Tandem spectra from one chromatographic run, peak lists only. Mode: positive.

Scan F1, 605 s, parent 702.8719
(226.954 100) (184.075 55) (362.927 27) (339.295 23) (294.943 21) (185.076 17) (136.122 13) (366.921 11) (633.044 11) (153.124 10)

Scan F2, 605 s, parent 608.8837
(200.956 100) (270.983 75) (226.954 50) (201.955 33) (606.411 32) (282.335 27) (282.327 23) (360.938 23) (135.003 22) (204.934 21)

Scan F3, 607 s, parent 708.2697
(667.247 100) (668.251 60) (669.250 58) (226.955 50) (706.459 44) (379.931 33) (668.405 32) (705.414 32) (232.903 31) (368.891 30)

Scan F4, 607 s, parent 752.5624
(164.009 100) (710.527 86) (709.522 76) (709.411 60) (146.992 54) (307.307 51) (589.576 51) (226.955 46) (163.153 44) (694.484 44)

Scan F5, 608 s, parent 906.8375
(430.917 100) (226.953 45) (362.929 43) (836.606 31) (566.895 30) (420.884 30) (770.883 29) (773.504 28) (766.566 27) (768.611 27)

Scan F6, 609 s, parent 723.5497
(723.556 100) (226.959 96) (540.472 77) (664.478 66) (361.273 61) (362.924 54) (164.010 52) (200.960 52) (604.286 44) (135.116 41)

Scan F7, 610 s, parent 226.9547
(182.082 100) (128.143 64) (202.036 61) (189.118 59) (209.112 56) (199.131 54) (146.104 52) (180.083 52) (210.109 51) (170.100 50)

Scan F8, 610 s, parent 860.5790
(792.602 100) (793.590 51) (430.909 50) (794.610 47) (808.588 46) (734.544 43) (488.947 38) (664.275 38) (289.100 36) (774.548 36)

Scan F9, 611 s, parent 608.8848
(200.954 100) (282.322 25) (226.954 21) (135.010 21) (200.928 21) (159.041 19) (567.445 19) (439.841 18) (576.880 17) (134.019 17)

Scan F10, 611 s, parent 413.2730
(150.130 100) (140.961 43) (274.182 40) (344.209 39) (277.182 35) (148.110 31) (337.204 31) (261.149 29) (340.357 28) (171.007 27)

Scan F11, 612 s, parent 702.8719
(226.956 100) (339.300 29) (362.929 25) (158.965 24) (184.074 21) (294.941 11) (340.301 10) (434.934 10) (433.031 10) (430.931 9)

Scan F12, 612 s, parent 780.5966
(389.304 100) (390.317 79) (361.277 75) (184.075 71) (164.008 53) (756.573 51) (363.287 49) (778.587 48) (120.967 40) (265.266 39)

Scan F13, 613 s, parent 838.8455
(226.957 100) (430.917 99) (362.932 79) (184.074 55) (294.938 38) (774.548 35) (776.541 34) (835.606 33) (834.608 32) (698.717 29)

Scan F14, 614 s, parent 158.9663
(146.087 100) (145.077 76) (131.057 54) (120.080 34)

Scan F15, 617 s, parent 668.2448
(226.955 100) (668.244 59) (396.913 50) (485.806 47) (466.860 43) (271.995 39) (461.868 37) (430.916 36) (158.964 34) (294.946 34)

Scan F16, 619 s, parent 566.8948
(226.954 100) (158.967 48) (90.977 21) (313.117 14) (564.386 14) (227.959 12) (120.992 10) (159.119 9) (159.011 9) (565.383 9)

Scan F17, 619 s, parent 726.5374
(119.085 100) (339.290 46) (164.011 35) (685.443 26) (226.951 23) (540.482 22) (129.080 21) (158.963 21) (664.480 19) (587.554 18)

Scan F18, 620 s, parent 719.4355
(719.435 100) (184.080 42) (226.951 39) (398.880 36) (378.926 24) (490.850 17) (375.962 17) (265.960 16) (294.944 16) (158.964 15)

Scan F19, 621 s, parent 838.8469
(430.918 100) (498.913 55) (566.904 43) (835.612 41) (226.951 38) (703.453 33) (767.613 31) (634.884 30) (835.566 26) (362.928 25)

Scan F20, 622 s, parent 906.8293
(226.954 100) (430.921 82) (498.903 76) (362.937 67) (566.895 50) (634.891 46) (702.869 36) (766.602 35) (835.614 35) (767.583 34)

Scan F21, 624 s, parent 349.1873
(349.188 100) (117.073 30) (289.171 22) (129.993 18) (214.966 18) (164.938 17) (347.184 17) (133.104 16) (124.109 16)

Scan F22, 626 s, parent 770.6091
(430.918 100) (768.564 95) (184.075 87) (362.931 82) (498.902 70) (770.619 64) (566.896 50) (631.578 49) (226.953 34) (499.916 29)

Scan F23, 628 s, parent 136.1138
(121.090 100) (120.082 38) (136.113 28) (106.067 18) (134.099 17) (122.091 11) (118.064 9) (94.068 7) (105.058 6) (121.062 4)

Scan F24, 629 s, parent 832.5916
(767.551 100) (362.925 82) (226.954 72) (832.585 69) (766.578 68) (352.901 64) (775.502 64) (607.843 58) (271.067 56) (430.936 55)

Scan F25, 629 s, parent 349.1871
(349.188 100) (264.171 38) (212.148 35) (347.195 32) (339.037 14) (304.819 3)

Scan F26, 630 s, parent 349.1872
(349.187 100) (226.044 42) (231.075 24) (213.012 24) (137.131 21) (200.954 18) (126.856 3) (158.004 3)

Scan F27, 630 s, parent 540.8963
(200.953 100) (129.988 43) (270.989 35) (226.955 33) (202.996 23) (135.001 23) (227.957 23) (158.967 21) (339.121 21) (243.951 21)

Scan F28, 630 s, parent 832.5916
(832.582 100) (747.486 58) (707.515 55) (766.575 49) (775.506 41) (774.567 34) (107.088 34) (226.952 33) (767.581 30) (184.076 29)

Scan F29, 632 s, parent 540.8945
(200.955 100) (135.003 45) (336.926 28) (267.123 27) (230.936 26) (268.947 26) (158.969 24) (161.012 22) (197.976 22) (129.989 21)

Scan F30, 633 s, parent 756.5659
(184.078 100) (158.964 74) (226.952 58) (362.922 52) (756.558 47) (752.556 45) (573.494 41) (270.988 36) (404.940 35) (540.887 34)

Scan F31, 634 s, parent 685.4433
(685.446 100) (226.954 59) (683.466 31) (583.399 28) (123.010 26) (410.847 25) (683.533 24) (398.879 23) (683.352 23) (253.120 22)

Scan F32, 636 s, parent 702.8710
(226.954 100) (362.930 27) (294.942 22) (184.081 12) (664.034 10) (227.964 8) (364.261 8) (364.941 8) (313.286 8) (555.472 7)

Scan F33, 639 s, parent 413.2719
(150.128 100) (125.024 43) (301.140 36) (140.963 34) (300.885 32) (141.988 30) (317.878 29) (371.180 26) (189.017 25) (162.941 25)

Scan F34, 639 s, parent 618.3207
(521.232 100) (523.228 60) (522.241 29) (315.059 26) (564.258 23) (334.080 21) (333.066 17) (334.060 16) (317.059 15) (129.997 14)

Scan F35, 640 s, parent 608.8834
(200.956 100) (226.951 54) (158.964 32) (336.932 30) (129.989 28) (193.096 24) (357.144 22) (282.320 21) (336.805 21) (135.003 19)

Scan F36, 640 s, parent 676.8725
(200.955 100) (336.934 67) (270.986 34) (226.956 33) (413.275 27) (135.003 24) (674.485 24) (272.027 23) (541.304 23) (448.869 20)

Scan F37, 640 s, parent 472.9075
(200.954 100) (135.004 49) (226.958 42) (116.052 22) (471.240 22) (227.966 21) (191.072 20) (232.927 20) (336.995 20) (470.246 19)

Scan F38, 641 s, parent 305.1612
(160.092 100) (262.137 94) (212.247 92) (91.055 83) (294.140 80) (303.168 80) (303.133 78) (203.129 75) (288.237 73) (284.019 72)

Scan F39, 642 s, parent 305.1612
(305.162 100) (212.236 37) (108.087 27) (292.167 26) (213.248 18)

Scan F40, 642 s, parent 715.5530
(647.565 100) (648.571 34) (184.080 11) (393.258 9) (713.987 9) (226.960 8) (534.867 8) (242.922 8) (239.967 8) (379.915 7)

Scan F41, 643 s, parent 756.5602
(756.553 100) (226.953 62) (184.078 61) (339.291 43) (573.517 41) (697.488 41) (712.527 32) (146.983 30) (430.910 26) (584.885 25)

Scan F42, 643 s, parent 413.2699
(123.036 100) (150.126 98) (189.014 87) (116.052 83) (186.970 78) (140.961 67) (301.151 65) (165.050 62) (226.919 58) (162.950 55)

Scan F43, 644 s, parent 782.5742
(782.568 100) (647.564 65) (648.572 22) (226.957 18) (184.078 18) (780.581 17) (430.888 14) (649.561 14) (229.022 13) (392.290 13)

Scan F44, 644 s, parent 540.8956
(200.953 100) (135.005 37) (158.963 25) (492.571 21) (176.122 19) (405.059 18) (538.336 18) (129.986 18) (268.947 17) (201.957 17)

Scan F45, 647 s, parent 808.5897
(749.513 100) (184.074 92) (808.596 73) (226.951 52) (625.521 47) (751.514 40) (627.532 40) (265.963 34) (603.541 33) (146.984 32)

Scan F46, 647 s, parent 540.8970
(200.954 100) (135.004 43) (158.967 35) (277.083 23) (538.606 23) (129.994 21) (207.059 17) (231.064 17) (270.978 17) (193.027 16)

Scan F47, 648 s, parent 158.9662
(145.077 100) (146.081 38) (115.059 36) (116.056 35) (119.075 33) (109.051 32) (134.095 29) (120.087 27) (144.084 21) (157.087 21)

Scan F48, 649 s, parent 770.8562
(430.924 100) (768.560 63) (498.902 61) (362.929 57) (566.891 44) (184.075 30) (226.954 26) (432.913 19) (185.082 16) (150.130 14)

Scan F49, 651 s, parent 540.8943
(200.956 100) (538.603 35) (132.988 33) (135.003 31) (130.972 24) (158.962 24) (515.364 21) (524.326 20) (183.069 19) (324.369 18)

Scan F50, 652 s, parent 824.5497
(226.954 100) (756.561 81) (336.927 41) (430.918 40) (362.929 38) (757.578 37) (648.560 37) (184.077 35) (367.299 31) (758.568 31)

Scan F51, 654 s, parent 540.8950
(200.955 100) (270.976 58) (123.045 42) (136.013 36) (475.275 35) (416.896 33) (158.968 33) (162.052 32) (265.956 32) (471.348 28)

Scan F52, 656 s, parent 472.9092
(135.005 100) (200.955 71) (158.969 35) (226.955 31) (328.187 31) (226.044 30) (303.136 30) (471.329 30) (339.165 28) (285.968 27)

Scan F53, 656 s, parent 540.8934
(200.954 100) (129.991 50) (158.963 26) (123.038 21) (510.861 19) (197.983 18) (251.126 17) (420.855 17) (162.047 16) (211.091 16)

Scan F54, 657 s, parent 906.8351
(430.920 100) (498.909 77) (226.952 44) (362.929 41) (566.897 28) (634.887 22) (782.577 22) (835.615 21) (836.606 21) (200.952 17)

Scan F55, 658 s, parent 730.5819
(184.076 100) (339.294 60) (340.297 33) (226.955 28) (392.295 27) (686.467 18) (526.790 16) (121.100 15) (663.511 15) (649.521 14)

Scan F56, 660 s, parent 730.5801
(184.078 100) (339.295 51) (362.925 35) (589.561 32) (226.955 30) (340.301 25) (686.428 24) (663.523 21) (354.906 19) (687.439 18)

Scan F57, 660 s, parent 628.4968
(560.507 100) (218.924 48) (561.516 39) (158.969 22) (226.955 18) (353.926 18) (626.462 17) (562.519 15) (135.007 13) (309.913 13)

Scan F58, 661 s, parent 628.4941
(560.509 100) (226.954 65) (218.923 31) (561.511 24) (562.515 20) (563.507 19) (356.174 16) (355.180 15) (625.516 15) (521.586 15)

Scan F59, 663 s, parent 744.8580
(605.554 100) (472.903 61) (606.561 57) (226.956 46) (184.075 29) (404.919 23) (249.115 19) (401.937 19) (242.934 18) (654.774 18)

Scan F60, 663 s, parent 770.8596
(430.919 100) (226.953 87) (362.929 67) (498.906 65) (768.565 46) (566.893 35) (767.586 31) (184.080 31) (605.549 20) (690.666 19)

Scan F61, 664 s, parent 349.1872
(349.191 100) (278.147 33) (257.074 29) (263.105 22) (241.052 21) (315.159 21) (136.115 15) (211.091 7)

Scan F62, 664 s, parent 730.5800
(339.294 100) (340.296 61) (184.074 54) (392.298 40) (226.956 37) (200.957 24) (466.356 23) (135.118 21) (727.729 18) (141.171 16)

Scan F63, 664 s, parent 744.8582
(605.559 100) (184.076 80) (226.958 57) (336.930 52) (404.916 50) (158.963 42) (606.558 39) (430.921 37) (270.986 35) (333.957 30)

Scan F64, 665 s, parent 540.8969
(200.955 100) (226.956 23) (197.979 20) (265.259 20) (282.285 16) (425.350 16) (265.962 16) (283.118 16) (135.007 15) (525.333 15)

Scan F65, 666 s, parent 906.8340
(566.883 100) (430.919 97) (498.901 91) (226.959 58) (362.928 56) (294.935 37) (454.974 24) (775.540 23) (774.553 20) (667.829 19)

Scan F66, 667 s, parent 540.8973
(200.955 100) (197.981 33) (135.004 29) (270.981 20) (336.927 17) (158.966 17) (202.979 17) (442.232 16) (221.078 14) (226.955 14)

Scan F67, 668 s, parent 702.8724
(226.955 100) (294.942 25) (362.929 25) (158.967 14) (227.957 10) (340.297 9) (430.920 6) (128.118 6) (334.934 6) (174.956 6)

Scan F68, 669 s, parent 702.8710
(226.954 100) (362.932 29) (294.939 26) (430.924 11) (184.077 9) (158.967 9) (339.289 7) (125.002 6) (228.965 6) (363.940 6)

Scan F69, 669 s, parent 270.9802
(135.006 100) (256.130 53) (214.167 47) (223.859 38)

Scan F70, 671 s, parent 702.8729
(226.955 100) (362.930 24) (158.966 12) (294.941 10) (430.922 8) (184.076 8) (135.012 7) (465.189 6) (104.106 6) (559.786 5)

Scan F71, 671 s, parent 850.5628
(226.956 100) (783.584 91) (430.924 50) (158.970 45) (782.580 45) (724.509 36) (511.926 32) (189.143 25) (200.954 25) (277.142 25)

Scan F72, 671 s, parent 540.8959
(200.952 100) (135.004 54) (265.969 25) (226.954 21) (538.606 17) (158.962 15) (233.082 14) (312.139 13) (335.014 13) (537.385 12)

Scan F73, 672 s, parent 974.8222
(430.918 100) (629.612 68) (362.931 64) (566.895 59) (158.963 44) (634.887 39) (431.928 37) (226.953 36) (628.615 33) (325.068 29)

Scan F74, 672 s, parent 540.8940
(200.955 100) (135.006 26) (158.964 24) (60.016 16) (270.982 15) (202.955 15) (162.932 15) (301.068 14) (197.980 14) (129.992 13)

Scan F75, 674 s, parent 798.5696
(136.113 100) (226.956 21) (137.117 12) (184.075 9) (135.007 8) (796.628 6) (685.429 6) (336.927 5) (686.439 5)

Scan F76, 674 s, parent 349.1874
(349.186 100) (233.055 30) (132.070 29) (287.157 19) (219.958 19) (209.086 17) (326.998 17)

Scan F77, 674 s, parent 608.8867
(200.955 100) (226.953 79) (270.980 52) (336.931 50) (129.989 39) (282.322 37) (134.999 31) (158.967 23) (520.607 22) (284.311 21)

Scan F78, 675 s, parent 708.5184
(663.457 100) (607.396 60) (551.334 52) (664.465 39) (226.950 29) (608.400 27) (552.340 25) (609.407 20) (158.964 20) (665.473 17)

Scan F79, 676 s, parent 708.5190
(607.401 100) (663.459 89) (664.465 60) (551.333 49) (226.951 35) (608.407 32) (639.500 30) (495.271 24) (595.376 24) (362.941 23)

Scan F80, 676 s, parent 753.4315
(685.441 100) (573.485 33) (164.010 30) (226.951 25) (709.515 23) (697.476 21) (709.382 21) (711.389 20) (146.983 19) (158.969 17)

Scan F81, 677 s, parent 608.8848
(200.956 100) (270.978 71) (265.964 61) (282.317 46) (336.931 46) (135.005 42) (226.951 38) (255.239 20) (556.831 19) (373.280 17)

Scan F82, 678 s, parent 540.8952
(200.954 100) (226.954 66) (135.004 45) (270.981 34) (337.178 26) (202.990 22) (129.987 22) (282.325 21) (197.980 19) (539.324 18)

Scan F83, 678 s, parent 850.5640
(226.953 100) (270.985 57) (782.574 55) (850.562 55) (756.561 29) (404.927 27) (158.967 27) (759.981 27) (734.306 26) (784.604 26)

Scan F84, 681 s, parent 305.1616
(305.162 100) (289.174 54) (291.181 48) (147.097 47) (228.029 47) (212.239 46) (91.054 38) (248.205 36) (129.990 21)

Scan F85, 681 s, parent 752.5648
(226.953 100) (710.520 97) (164.013 78) (709.514 70) (697.486 60) (752.574 56) (265.982 49) (615.590 49) (573.493 46) (271.985 46)

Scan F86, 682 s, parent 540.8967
(200.956 100) (135.004 66) (226.957 59) (284.299 35) (158.969 33) (197.984 23) (239.965 23) (538.601 23) (129.989 22) (173.079 21)

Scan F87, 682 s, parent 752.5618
(752.564 100) (709.388 33) (226.959 32) (712.392 26) (709.580 20) (710.384 20) (265.968 19) (161.023 18) (709.518 16) (686.443 15)

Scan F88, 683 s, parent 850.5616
(782.578 100) (226.954 51) (784.606 36) (132.989 26) (582.865 24) (192.105 24) (783.580 22) (189.133 22) (757.552 22) (514.883 21)

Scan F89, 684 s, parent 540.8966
(200.955 100) (135.004 60) (129.988 24) (197.972 24) (522.525 21) (284.299 20) (270.976 17) (266.288 17) (256.266 16) (95.088 13)

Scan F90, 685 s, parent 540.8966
(200.954 100) (226.952 55) (268.305 33) (135.002 30) (158.965 25) (133.001 19) (198.984 18) (501.133 18) (197.977 18) (522.526 17)

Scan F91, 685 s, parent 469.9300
(129.988 100) (132.989 59) (130.993 57) (146.981 40) (159.036 37) (197.977 37) (221.975 36) (296.321 35) (158.974 30) (345.854 30)

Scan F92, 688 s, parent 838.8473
(430.919 100) (226.955 83) (362.931 72) (566.897 31) (498.907 29) (294.943 27) (431.922 17) (158.964 17) (835.634 13) (498.960 12)

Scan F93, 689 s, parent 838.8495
(430.920 100) (226.953 55) (498.912 42) (362.932 35) (294.944 19) (566.902 15) (158.964 14) (404.915 10) (443.920 10) (401.943 10)

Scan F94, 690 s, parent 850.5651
(226.954 100) (782.576 72) (362.933 42) (184.074 37) (159.974 30) (189.142 29) (239.953 29) (375.934 28) (434.907 28) (783.580 27)

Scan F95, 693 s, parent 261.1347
(248.143 100) (218.135 88) (243.086 79) (246.111 74) (259.114 72) (247.127 64) (191.151 61) (245.123 60)

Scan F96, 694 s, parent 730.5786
(184.075 100) (226.954 77) (339.295 60) (686.453 51) (158.967 45) (294.947 40) (265.965 37) (327.045 28) (393.292 27) (589.555 27)

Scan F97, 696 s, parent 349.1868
(349.184 100) (240.274 24) (144.939 22) (303.192 22) (211.024 21) (275.112 19) (164.938 19) (233.100 19) (347.273 15) (200.773 12)

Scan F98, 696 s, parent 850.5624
(782.576 100) (783.573 92) (226.958 91) (511.919 54) (440.960 38) (270.983 35) (770.866 34) (514.876 33) (129.986 32) (583.880 31)

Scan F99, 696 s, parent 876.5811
(226.955 100) (808.592 65) (810.604 59) (362.932 58) (540.890 52) (404.919 51) (401.958 45) (469.935 44) (430.934 43) (809.589 40)

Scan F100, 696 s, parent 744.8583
(226.954 100) (472.903 53) (605.559 46) (401.945 44) (362.935 43) (404.910 43) (469.933 37) (308.293 36) (265.959 35) (608.877 35)

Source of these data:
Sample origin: Homo sapiens
MS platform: maXis
Sample: material: sputum; clinical group: cystic fibrosis; method: Bruker maXis qTOF, positive mode, LC-MS/MS; extract: ethyl acetate then methanol
Title: CF Sputum Samples Exacerbation Longitudinal
MassIVE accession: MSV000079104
